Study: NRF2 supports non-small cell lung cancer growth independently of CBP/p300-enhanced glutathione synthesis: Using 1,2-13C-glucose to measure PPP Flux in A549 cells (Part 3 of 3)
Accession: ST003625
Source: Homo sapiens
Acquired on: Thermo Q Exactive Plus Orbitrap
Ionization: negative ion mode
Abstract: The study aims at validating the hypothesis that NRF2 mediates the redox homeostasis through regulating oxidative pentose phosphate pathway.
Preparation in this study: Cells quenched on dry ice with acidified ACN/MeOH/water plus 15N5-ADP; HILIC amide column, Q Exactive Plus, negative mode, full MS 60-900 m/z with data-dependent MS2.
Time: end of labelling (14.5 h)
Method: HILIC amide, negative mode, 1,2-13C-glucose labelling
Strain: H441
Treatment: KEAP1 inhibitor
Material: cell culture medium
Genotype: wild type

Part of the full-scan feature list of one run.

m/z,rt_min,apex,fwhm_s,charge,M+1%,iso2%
249.101,4.27,1.4e5,10,-,-,-
270.889,4.27,1.4e5,3,-,-,-
260.873,4.27,1.2e5,2,-,-,-
154.994,4.27,9.5e4,7,-,-,-
282.948,4.27,9.1e4,3,-,-,-
155.070,4.27,9.0e4,11,-,-,-
159.029,4.27,8.1e4,5,-,-,-
82.040,4.27,7.4e4,6,-,-,-
303.013,4.27,7.3e4,6,-,-,-
409.578,4.27,7.1e4,3,-,-,-
418.582,4.27,1.5e5,3,-,-,-
143.915,4.27,1.5e5,5,-,-,-
284.920,4.27,1.0e5,3,-,-,-
155.063,4.27,9.1e4,7,-,-,-
143.034,4.27,8.4e4,3,-,-,-
247.990,4.27,2.1e5,2,-,-,-
121.040,4.27,1.4e5,5,-,-,-
209.934,4.27,9.8e4,6,-,-,-
130.956,4.27,8.6e4,5,-,-,-
117.928,4.28,1.1e6,2,-,-,-
286.912,4.28,1.9e5,5,-,-,-
155.007,4.28,8.6e4,3,-,-,-
295.920,4.28,7.2e4,3,-,-,-
355.978,4.28,1.5e5,3,-,-,-
315.928,4.28,1.1e5,3,-,-,-
358.934,4.28,7.1e4,4,-,-,-
269.212,4.28,7.1e4,23,-,-,-
313.931,4.29,6.9e5,4,-,-,-
278.001,4.29,6.1e5,3,-,-,-
125.042,4.29,5.5e5,33,-,-,-
410.083,4.29,5.0e5,4,-,-,-
96.968,4.29,1.5e5,11,-,-,-
425.124,4.29,1.3e5,4,-,-,-
310.902,4.29,1.3e5,6,-,-,-
391.908,4.29,1.2e5,3,-,-,-
383.053,4.29,9.9e4,5,-,-,-
248.843,4.29,9.7e4,4,-,-,-
292.891,4.29,9.3e4,4,-,-,-
200.023,4.29,8.4e4,3,-,-,-
178.983,4.29,7.9e4,4,-,-,-
190.883,4.29,7.6e4,4,-,-,-
330.032,4.29,3.7e5,3,-,-,-
364.562,4.29,2.2e5,5,-,-,-
302.055,4.29,1.8e5,3,-,-,-
353.042,4.29,1.8e5,4,-,-,-
228.705,4.29,9.2e4,6,-,-,-
327.087,4.29,8.6e4,3,-,-,-
248.939,4.29,7.3e4,10,-,-,-
132.922,4.30,3.6e5,43,-,-,-
130.991,4.30,2.5e5,3,-,-,-
76.969,4.30,1.1e5,13,-,-,-
456.995,4.30,9.4e4,3,-,-,-
354.086,4.30,8.0e4,3,-,-,-
105.018,4.30,7.8e4,5,-,-,-
232.979,4.31,1.0e6,5,-,-,-
127.000,4.31,9.7e5,1,-,-,-
173.957,4.31,5.8e5,5,-,-,-
257.015,4.31,1.6e5,6,-,-,-
354.050,4.31,1.0e5,4,-,-,-
198.990,4.31,9.5e4,4,-,-,-
155.946,4.31,7.4e4,3,-,-,-
364.070,4.31,4.8e5,4,2,47,-
435.071,4.31,1.3e5,2,-,-,-
233.924,4.31,7.6e4,4,-,-,-
61.032,4.31,7.1e4,7,-,-,-
410.586,4.32,2.2e5,4,-,-,-
114.935,4.32,8.0e5,30,-,-,-
119.946,4.32,1.3e5,4,-,-,-
234.976,4.32,1.1e5,4,-,-,-
289.712,4.32,1.0e5,3,-,-,-
375.553,4.32,1.0e5,1,-,-,-
421.075,4.32,9.7e4,3,-,-,-
224.877,4.32,8.7e4,5,-,-,-
154.946,4.32,7.1e5,5,-,-,-
232.924,4.32,5.2e5,4,-,-,-
363.555,4.32,9.2e4,7,-,-,-
174.961,4.32,7.3e4,3,-,-,-
101.980,4.33,2.2e5,2,-,-,-
350.028,4.33,1.8e5,1,-,-,-
410.049,4.33,1.5e5,2,-,-,-
125.899,4.33,2.6e5,1,-,-,-
157.970,4.33,2.1e5,1,-,-,-
248.986,4.33,1.6e5,9,-,-,-
103.955,4.33,1.0e5,4,-,-,-
147.962,4.33,8.3e4,3,-,-,-
83.024,4.34,9.5e5,3,-,-,-
148.969,4.34,1.3e5,2,-,-,-
171.957,4.34,8.9e4,2,-,-,-
134.046,4.35,4.6e5,230,-,-,-
129.975,4.35,7.0e5,2,-,-,-
130.930,4.35,1.9e5,2,-,-,-
284.990,4.35,1.7e5,3,-,-,-
117.055,4.35,1.2e5,2,-,-,-
346.260,4.35,8.8e4,2,-,-,-
154.993,4.36,4.0e5,4,-,-,-
121.013,4.36,3.7e5,3,-,-,-
327.057,4.36,3.5e5,3,-,-,-
165.022,4.36,2.8e5,4,-,-,-
137.026,4.36,2.4e5,3,-,-,-
254.961,4.36,2.3e5,3,-,-,-
249.025,4.36,7.0e5,3,-,-,-
358.995,4.36,3.5e5,2,-,-,-
307.998,4.36,2.2e5,2,-,-,-
351.112,4.36,2.0e5,3,-,-,-
422.149,4.36,1.8e5,2,-,-,-
181.009,4.36,1.2e6,4,-,-,-
215.014,4.36,8.6e5,4,-,-,-
294.982,4.36,3.7e5,3,-,-,-
701.023,4.36,3.5e5,1,-,-,-
283.029,4.36,2.4e5,5,-,-,-
155.031,4.36,2.0e5,2,-,-,-
197.048,4.36,1.9e5,3,-,-,-
295.085,4.36,1.8e5,2,-,-,-
116.971,4.36,1.7e5,3,-,-,-
523.001,4.36,1.6e5,1,-,-,-
267.036,4.36,1.3e5,2,-,-,-
163.051,4.36,1.1e5,4,-,-,-
336.965,4.36,9.8e4,3,-,-,-
463.013,4.37,1.1e6,4,-,-,-
82.002,4.37,3.7e5,2,-,-,-
656.997,4.37,3.3e5,2,-,-,-
440.998,4.37,3.2e5,2,-,-,-
61.227,4.37,3.1e5,1,-,-,-
390.001,4.37,3.1e5,2,-,-,-
492.990,4.37,2.7e5,2,-,-,-
627.018,4.37,2.5e5,3,-,-,-
206.004,4.37,2.4e5,2,-,-,-
320.997,4.37,2.0e5,3,-,-,-
376.985,4.37,1.8e5,1,-,-,-
303.034,4.37,1.6e5,2,-,-,-
76.256,4.37,1.6e5,2,-,-,-
387.272,4.37,1.4e5,2,-,-,-
70.338,4.37,1.4e5,1,-,-,-
715.039,4.37,9.7e5,2,1,26,-
619.020,4.37,6.9e5,2,-,-,-
345.016,4.37,4.4e5,3,-,-,-
509.022,4.37,3.2e5,2,-,-,-
276.992,4.37,2.8e5,2,-,-,-
574.994,4.37,2.3e5,3,-,-,-
95.980,4.37,1.8e5,2,-,-,-
739.000,4.37,1.3e5,3,-,-,-
472.003,4.37,1.2e5,2,-,-,-
225.994,4.38,3.5e5,3,-,-,-
122.021,4.38,3.2e5,4,-,-,-
142.995,4.38,2.1e5,4,-,-,-
95.979,4.38,1.5e5,4,-,-,-
193.921,4.38,1.2e5,6,-,-,-
267.090,4.38,9.6e5,3,-,-,-
263.013,4.38,5.6e5,3,-,-,-
127.995,4.38,3.2e5,3,-,-,-
197.092,4.38,3.1e5,3,-,-,-
427.019,4.38,2.8e5,3,-,-,-
210.007,4.38,2.3e5,2,-,-,-
119.018,4.38,1.5e5,1,-,-,-
109.985,4.38,1.2e5,5,-,-,-
265.075,4.39,1.2e6,4,-,-,-
545.015,4.39,4.7e5,3,-,-,-
120.015,4.39,3.8e5,3,-,-,-
217.011,4.39,3.8e5,4,-,-,-
145.049,4.39,3.4e5,3,-,-,-
180.037,4.39,3.3e5,3,-,-,-
268.130,4.39,2.1e5,3,-,-,-
222.030,4.39,2.1e5,2,-,-,-
103.955,4.39,1.6e5,5,-,-,-
129.005,4.39,1.5e5,4,-,-,-
130.930,4.39,1.6e5,2,-,-,-
191.921,4.39,8.6e4,1,-,-,-
129.975,4.40,6.1e5,1,-,-,-
147.946,4.40,5.3e5,3,-,-,-
149.944,4.40,2.5e5,2,-,-,-
207.046,4.40,1.6e5,4,-,-,-
241.181,4.40,1.1e5,11,-,-,-
284.990,4.40,1.4e5,2,-,-,-
141.072,4.40,6.6e5,2,-,-,-
171.957,4.40,8.6e4,3,-,-,-
147.962,4.40,7.7e4,4,-,-,-
101.980,4.41,3.1e5,2,-,-,-
116.024,4.41,2.0e5,2,-,-,-
157.970,4.41,1.5e5,1,-,-,-
123.055,4.41,1.1e5,4,-,-,-
248.939,4.41,7.0e4,3,-,-,-
410.050,4.41,1.3e5,2,-,-,-
125.899,4.42,2.8e5,2,-,-,-
216.004,4.42,2.0e5,1,-,-,-
284.268,4.42,1.2e5,26,-,-,-
367.040,4.42,9.0e4,2,-,-,-
351.012,4.42,1.2e6,3,1,18,-
205.012,4.42,1.2e6,2,2,24,-
153.007,4.42,4.1e5,3,2,18,-
117.018,4.42,2.3e5,9,-,-,-
163.519,4.42,1.8e5,2,-,-,-
121.040,4.42,1.2e5,3,-,-,-
148.969,4.42,1.2e5,2,-,-,-
246.936,4.43,9.7e4,3,-,-,-
192.990,4.43,7.7e4,5,-,-,-
386.544,4.43,1.2e5,7,-,-,-
169.874,4.43,1.0e5,8,-,-,-
121.023,4.43,8.0e4,2,-,-,-
155.107,4.43,7.6e4,5,-,-,-
116.933,4.44,4.2e5,1,-,-,-
